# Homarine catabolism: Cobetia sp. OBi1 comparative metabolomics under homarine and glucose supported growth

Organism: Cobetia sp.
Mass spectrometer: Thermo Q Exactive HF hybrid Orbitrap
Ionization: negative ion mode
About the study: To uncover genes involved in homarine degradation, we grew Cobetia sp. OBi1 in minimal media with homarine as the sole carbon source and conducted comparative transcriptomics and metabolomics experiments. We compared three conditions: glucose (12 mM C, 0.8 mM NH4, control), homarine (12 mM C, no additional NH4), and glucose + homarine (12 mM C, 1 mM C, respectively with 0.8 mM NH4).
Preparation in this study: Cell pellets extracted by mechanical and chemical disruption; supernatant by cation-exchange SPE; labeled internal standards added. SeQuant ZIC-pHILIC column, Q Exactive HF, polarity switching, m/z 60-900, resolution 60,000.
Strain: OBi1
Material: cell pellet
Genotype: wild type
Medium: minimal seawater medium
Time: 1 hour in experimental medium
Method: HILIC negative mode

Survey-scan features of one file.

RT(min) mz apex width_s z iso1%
1.59 61.017 5.5e4 8 - -
1.59 276.932 3.6e4 78 - -
1.59 474.286 2.8e4 41 - -
1.60 173.118 2.3e5 7 - -
1.60 76.987 9.3e4 9 - -
1.60 186.078 8.6e4 9 - -
1.60 108.056 6.6e4 12 - -
1.60 229.145 4.6e4 11 - -
1.60 169.123 3.4e4 10 - -
1.60 138.030 2.8e4 13 - -
1.64 155.107 4.2e4 7 - -
1.64 221.082 3.9e4 13 - -
1.64 94.963 3.3e4 12 - -
1.65 141.000 1.0e5 27 - -
1.65 177.092 4.6e4 8 - -
1.65 211.134 4.2e4 11 - -
1.65 98.035 2.7e4 11 - -
1.67 159.102 1.0e5 6 - -
1.67 201.113 7.8e4 7 - -
1.67 183.004 4.2e4 5 - -
1.67 199.134 3.4e4 18 - -
1.67 227.129 2.8e4 12 - -
1.69 257.240 3.3e4 103 - -
1.69 127.896 2.9e4 11 - -
1.71 130.040 2.1e5 4 - -
1.71 145.051 2.1e5 7 - -
1.71 105.045 1.8e5 5 - -
1.71 133.051 1.8e5 5 - -
1.71 121.051 1.7e5 6 - -
1.71 171.067 1.5e5 4 - -
1.71 163.062 1.4e5 7 - -
1.71 131.035 1.4e5 4 - -
1.71 118.040 1.4e5 5 - -
1.71 148.051 1.3e5 13 - -
1.71 150.067 1.3e5 11 - -
1.71 157.051 1.1e5 14 - -
1.71 159.067 1.1e5 6 - -
1.71 90.009 9.5e4 4 - -
1.71 173.083 7.2e4 14 - -
1.71 146.071 7.0e4 5 - -
1.71 174.078 4.6e4 10 - -
1.71 157.011 4.3e4 6 - -
1.72 180.046 5.4e4 11 - -
1.72 141.091 4.0e4 11 - -
1.72 237.950 2.7e4 11 - -
1.74 165.040 6.8e4 10 - -
1.74 258.921 6.0e4 128 - -
1.74 269.249 3.1e4 7 - -
1.74 311.902 2.7e4 52 - -
1.76 185.118 5.3e4 7 - -
1.78 370.869 2.9e4 12 - -
1.80 227.108 1.1e5 11 - -
1.80 248.582 3.4e4 75 - -
1.81 89.042 4.3e4 10 - -
1.81 233.924 3.1e4 45 - -
1.81 95.984 3.1e4 23 - -
1.83 171.102 1.6e5 17 1 13
1.83 185.027 1.5e5 7 - -
1.83 145.086 1.2e5 7 - -
1.83 174.961 3.0e4 89 - -
1.83 326.188 2.9e4 24 - -
1.88 383.096 1.0e5 7 - -
1.88 381.090 8.5e4 8 - -
1.88 122.035 4.3e4 13 - -
1.90 179.034 7.9e4 6 - -
1.90 300.171 3.4e4 12 - -
1.90 84.044 2.7e4 8 - -
1.94 136.051 2.0e5 8 - -
1.94 150.066 1.1e5 8 - -
1.94 163.062 1.1e5 10 - -
1.94 76.987 7.7e4 7 - -
1.94 161.083 4.5e4 6 - -
1.94 109.051 3.8e4 11 - -
1.94 202.073 3.5e4 9 - -
1.94 160.051 3.2e4 7 - -
1.94 140.046 2.8e4 23 - -
1.95 163.039 9.0e4 7 - -
1.95 228.161 6.4e4 6 - -
1.95 332.885 3.3e4 10 - -
1.95 127.076 3.3e4 30 - -
1.97 199.007 1.4e5 8 - -
1.97 154.087 1.3e5 132 - -
1.97 366.036 3.0e4 46 - -
1.97 117.055 2.8e4 10 - -
1.99 149.060 1.4e5 6 - -
1.99 129.055 1.4e5 13 - -
1.99 296.142 6.2e4 12 - -
1.99 137.024 5.8e4 8 - -
1.99 360.240 2.9e4 6 - -
2.00 61.001 2.2e5 8 - -
2.00 183.102 1.0e5 7 - -
2.00 111.936 3.2e4 21 - -
2.02 159.102 7.6e4 8 - -
2.02 236.953 3.1e4 38 - -
2.02 199.097 3.1e4 24 - -
2.02 148.070 3.0e4 11 - -
2.04 149.076 8.0e4 12 - -
2.06 171.012 2.5e5 6 - -
2.06 170.082 2.9e4 6 - -
2.06 242.052 2.8e4 50 - -
2.08 213.056 3.5e4 9 - -
2.08 169.066 2.7e4 5 - -
2.11 193.066 3.2e4 6 - -
2.11 146.965 2.8e4 43 - -
2.13 135.044 2.7e5 5 - -
2.13 68.013 2.0e5 18 - -
2.13 186.078 1.5e5 14 - -
2.13 90.009 1.3e5 5 - -
2.13 107.024 1.0e5 14 - -
2.13 93.008 1.0e5 4 - -
2.13 116.024 8.6e4 6 - -
2.13 161.046 6.5e4 28 - -
2.13 214.145 6.2e4 6 - -
2.13 184.062 4.9e4 12 - -
2.13 174.078 4.5e4 16 - -
2.13 202.073 4.0e4 13 - -
2.13 216.089 3.2e4 13 - -
2.14 81.045 1.6e5 13 - -
2.14 76.987 1.4e5 14 - -
2.14 66.009 1.3e5 7 - -
2.14 124.051 1.3e5 18 - -
2.14 157.086 9.4e4 22 - -
2.14 212.016 7.9e4 11 - -
2.14 69.008 7.8e4 9 - -
2.14 94.029 7.6e4 15 - -
2.14 211.278 7.0e4 11 - -
2.14 84.019 7.0e4 17 - -
2.14 93.045 5.7e4 7 - -
2.14 119.035 5.1e4 7 - -
2.14 113.060 3.4e4 40 - -
2.14 170.027 3.4e4 10 - -
2.14 139.051 3.0e4 14 - -
2.16 141.000 2.5e5 36 - -
2.16 95.024 1.9e5 13 - -
2.16 68.024 1.7e5 10 - -
2.16 128.009 1.5e5 17 - -
2.16 212.132 1.0e5 28 - -
2.16 283.639 9.4e4 38 - -
2.16 108.019 8.7e4 25 - -
2.16 157.011 8.4e4 32 - -
2.16 96.019 8.0e4 10 - -
2.16 173.118 7.9e4 9 - -
2.16 146.024 6.9e4 25 - -
2.16 212.876 6.7e4 22 - -
2.16 283.629 6.2e4 36 - -
2.16 158.016 5.0e4 28 - -
2.18 173.082 1.0e5 11 - -
2.18 159.029 9.2e4 5 - -
2.18 151.039 5.6e4 12 - -
2.18 227.297 4.7e4 29 - -
2.18 135.030 3.8e4 9 - -
2.18 107.037 3.7e4 12 - -
2.18 258.081 3.3e4 13 - -
2.18 79.980 3.3e4 15 - -
2.18 165.041 3.0e4 11 - -
2.18 164.082 2.9e4 13 - -
2.18 198.022 2.7e4 8 - -
2.19 169.086 6.9e4 8 - -
2.19 185.082 5.4e4 14 - -
2.19 138.030 3.6e4 14 - -
2.21 120.031 7.6e4 13 - -
2.21 119.060 5.2e4 12 - -
2.21 200.094 4.5e4 24 - -
2.21 227.299 4.0e4 8 - -
2.21 137.060 3.9e4 8 - -
2.21 337.331 2.9e4 99 - -
2.23 120.056 2.4e5 12 - -
2.23 121.051 2.1e5 13 - -
2.23 136.051 2.1e5 11 - -
2.23 115.039 2.0e5 6 - -
2.23 130.040 1.9e5 5 - -
2.23 105.045 1.8e5 10 - -
2.23 110.035 1.8e5 13 - -
2.23 131.035 1.8e5 9 - -
2.23 118.040 1.8e5 13 - -
2.23 148.051 1.7e5 5 - -
2.23 163.062 1.7e5 11 - -
2.23 122.035 1.7e5 10 - -
2.23 171.067 1.6e5 13 - -
2.23 159.067 1.5e5 11 - -
2.23 147.067 1.4e5 5 - -
2.23 175.062 1.0e5 7 - -
2.23 96.056 1.0e5 12 - -
2.23 144.056 7.9e4 14 - -
2.23 198.078 7.2e4 8 - -
2.23 89.013 6.6e4 12 - -
2.23 149.046 6.0e4 15 - -
2.23 225.089 4.6e4 14 - -
2.23 135.055 4.6e4 7 - -
2.23 187.062 4.4e4 14 - -
2.23 119.024 4.2e4 11 - -
2.23 152.046 3.6e4 15 - -
2.23 117.045 3.5e4 11 - -
2.23 140.046 3.1e4 26 - -
2.23 359.099 2.8e4 4 - -
2.25 133.051 2.3e5 12 - -
2.25 134.035 1.9e5 12 - -
2.25 157.051 1.4e5 11 - -
2.25 162.067 9.5e4 12 - -
2.25 172.062 9.3e4 9 - -
2.25 167.087 9.2e4 5 - -
2.25 189.077 7.7e4 18 - -
2.25 146.072 6.9e4 11 - -
2.25 212.019 6.6e4 26 - -
2.25 161.082 6.0e4 12 - -
2.25 61.004 5.9e4 42 - -
2.25 61.027 5.9e4 23 - -
2.25 183.067 4.3e4 15 - -
2.25 165.077 4.3e4 33 - -
2.25 173.046 4.1e4 12 - -
2.25 84.027 3.9e4 18 - -
2.25 133.040 3.9e4 31 - -
2.25 414.877 3.8e4 20 - -
2.25 146.097 3.7e4 30 - -
2.25 120.019 3.7e4 13 - -
2.25 63.961 3.1e4 20 - -
2.25 248.582 2.9e4 6 - -
2.26 159.102 2.4e5 4 - -
2.26 143.071 1.6e5 5 - -
2.26 136.070 1.5e5 5 - -
2.26 93.000 1.3e5 4 - -
2.26 74.990 1.0e5 4 - -
2.26 92.021 9.7e4 4 - -
2.26 241.073 6.5e4 7 - -
2.26 141.019 4.7e4 14 - -
2.26 127.039 3.6e4 10 - -
2.26 201.113 3.2e4 8 - -
2.26 97.028 2.8e4 5 - -
2.28 312.171 2.4e5 5 - -
2.28 129.055 1.6e5 6 - -
2.28 117.055 1.6e5 4 - -
2.28 186.113 1.5e5 3 - -
2.28 156.996 1.2e5 6 - -
2.28 171.024 1.2e5 3 - -
2.28 313.176 9.7e4 3 - -
2.28 187.097 7.7e4 5 - -
2.28 145.086 6.8e4 5 - -
2.28 170.082 5.0e4 13 - -
2.28 203.093 3.8e4 19 - -
2.30 99.008 1.7e5 10 - -
2.30 168.050 9.1e4 262 - -
2.30 164.035 5.6e4 48 - -
2.30 61.010 4.3e4 4 - -
2.31 167.057 9.7e4 220 - -
2.31 98.035 4.0e4 18 - -
2.31 63.991 3.3e4 9 - -
2.31 78.972 2.9e4 9 - -
2.31 122.966 2.8e4 18 - -
2.33 61.998 1.3e5 96 - -
2.33 61.036 6.0e4 39 - -
2.33 146.965 3.3e4 26 - -
2.33 166.957 2.9e4 10 - -
2.33 185.010 2.8e4 14 - -
2.35 148.112 9.5e4 22 - -
2.35 156.943 5.2e4 30 - -
2.35 143.034 4.7e4 67 - -
2.35 127.896 3.1e4 14 - -
2.36 173.957 2.4e5 164 - -
2.36 194.940 2.0e5 169 - -
2.36 174.954 1.5e5 116 - -
2.36 313.931 1.2e5 90 - -
2.36 272.883 5.3e4 20 - -
2.36 172.007 4.5e4 42 - -
2.36 234.921 3.1e4 20 - -
2.38 232.925 2.6e5 115 - -
2.38 61.017 8.7e4 11 - -
2.38 134.046 6.8e4 20 - -
2.38 206.046 4.2e4 76 - -
2.40 339.904 2.0e5 119 - -
2.40 170.996 7.3e4 28 - -
2.41 123.901 2.0e5 113 - -
2.41 125.899 7.5e4 53 - -
2.41 94.962 3.9e4 41 - -
2.43 560.876 3.4e4 20 - -
2.43 165.040 2.7e4 17 - -
2.45 310.902 1.8e5 121 - -
2.45 292.892 1.0e5 121 1 32
2.45 88.987 3.6e4 53 - -
2.46 105.935 9.5e4 112 - -
2.46 234.932 4.6e4 49 - -
2.46 233.924 4.5e4 34 - -
2.46 346.872 3.9e4 15 - -
2.46 201.981 3.3e4 42 - -
2.46 134.864 2.8e4 18 - -
2.48 140.010 1.4e5 25 - -
2.48 298.957 5.8e4 12 - -
2.48 107.933 4.4e4 40 - -
2.48 79.956 3.7e4 22 - -
2.50 242.052 5.4e4 39 - -
2.50 135.030 4.0e4 14 - -
2.50 95.984 3.4e4 16 - -
2.50 115.939 3.0e4 16 - -
2.52 63.991 3.4e4 27 - -
2.53 61.027 4.5e4 6 - -
2.53 312.899 4.1e4 24 - -
2.55 163.062 2.1e5 5 - -
2.55 150.067 1.6e5 7 - -
2.55 122.035 1.4e5 5 - -
2.55 198.078 5.9e4 14 - -
2.55 123.067 4.4e4 17 - -
2.55 119.060 4.1e4 35 - -
2.55 84.027 4.0e4 8 - -
2.55 173.046 3.9e4 15 - -
2.55 98.035 3.9e4 9 - -
2.55 61.005 3.7e4 6 - -
2.55 104.024 3.1e4 11 - -
2.55 142.061 3.0e4 9 - -
2.55 138.030 2.9e4 17 - -
2.55 185.083 2.9e4 12 - -
2.55 119.024 2.7e4 7 - -
2.57 134.972 3.4e4 50 - -
2.57 107.037 3.4e4 23 - -
2.57 132.929 3.4e4 33 - -
2.58 61.001 2.3e5 9 - -
2.58 121.051 8.8e4 4 - -
2.58 155.946 8.1e4 89 - -
2.58 174.961 4.6e4 30 - -
2.58 227.293 4.3e4 23 - -
2.58 94.997 3.4e4 4 - -
2.60 117.091 3.0e4 10 - -
2.60 224.038 2.6e4 8 - -
2.62 99.925 2.8e4 12 - -
2.63 93.017 2.7e4 85 - -
2.65 212.131 4.8e4 6 - -
2.65 332.884 3.8e4 106 - -
2.65 157.086 2.7e4 14 - -
2.67 114.002 3.7e4 50 - -
2.67 366.035 3.5e4 32 - -
2.67 248.582 2.7e4 7 - -
2.68 198.954 2.9e4 10 - -
2.68 122.967 2.6e4 27 - -
2.70 139.975 2.8e4 24 - -
2.72 61.027 4.9e4 15 - -
2.72 185.082 3.8e4 7 - -
2.72 89.013 3.7e4 32 - -
2.72 257.240 3.0e4 27 - -
2.72 176.929 2.7e4 13 - -
2.74 145.051 2.3e5 7 - -
2.74 120.056 2.1e5 7 - -
2.74 121.051 1.7e5 5 - -
2.74 133.051 1.5e5 7 - -
2.74 130.040 1.2e5 7 - -
2.74 131.035 1.1e5 7 - -
2.74 171.067 1.0e5 7 - -
2.74 138.067 7.7e4 8 - -
2.74 121.040 7.5e4 24 - -
2.74 108.056 7.3e4 9 - -
2.74 172.062 5.7e4 10 - -
2.74 190.073 4.8e4 9 - -
2.74 202.073 4.3e4 8 - -
2.74 161.082 4.1e4 14 - -
2.74 162.078 4.0e4 7 - -
2.74 151.062 3.5e4 10 - -
2.74 200.094 3.4e4 7 - -
2.74 146.035 2.8e4 8 - -
2.74 188.057 2.7e4 5 - -
2.74 236.125 2.7e4 16 - -
2.74 187.062 2.7e4 12 - -
2.75 241.083 1.8e5 33 1 12
2.75 66.009 1.3e5 5 - -
2.75 76.003 8.7e4 9 - -
2.75 134.071 6.0e4 6 - -
2.75 84.019 5.9e4 5 - -
2.75 140.046 3.5e4 9 - -
2.75 174.078 3.3e4 5 - -
2.77 304.079 1.7e5 31 - -
2.77 94.962 4.6e4 99 - -
2.77 185.154 3.5e4 34 - -
2.79 76.987 1.5e5 10 - -
2.79 379.027 4.3e4 35 - -
2.79 127.896 3.1e4 85 - -
2.79 210.914 2.6e4 24 - -
2.82 126.038 6.2e4 33 - -
2.85 227.058 2.9e4 15 - -
2.87 98.024 2.4e5 7 - -
2.87 121.982 3.4e4 6 - -
2.89 140.993 9.2e4 39 - -
2.89 190.073 3.0e4 12 - -
2.89 84.044 2.8e4 15 - -
2.89 154.992 2.6e4 18 - -
2.91 61.009 3.4e4 22 - -
2.92 145.013 6.6e4 104 - -
2.92 61.017 4.6e4 8 - -
2.92 305.082 3.0e4 25 - -
2.94 474.287 3.0e4 31 - -
2.97 147.065 1.8e5 43 - -
2.97 210.932 4.1e4 90 - -
2.97 277.060 3.7e4 31 - -
2.97 241.073 3.0e4 31 - -
2.97 124.001 2.7e4 14 - -
2.97 337.331 2.7e4 24 - -
2.99 210.059 2.4e5 17 - -
2.99 93.020 7.9e4 18 - -
2.99 69.008 6.5e4 23 - -
2.99 96.019 3.4e4 6 - -
3.01 98.966 5.0e4 90 - -
3.02 145.051 2.7e5 7 - -
3.02 118.040 1.8e5 11 - -
3.02 157.051 1.4e5 13 - -
3.02 131.035 1.3e5 8 - -
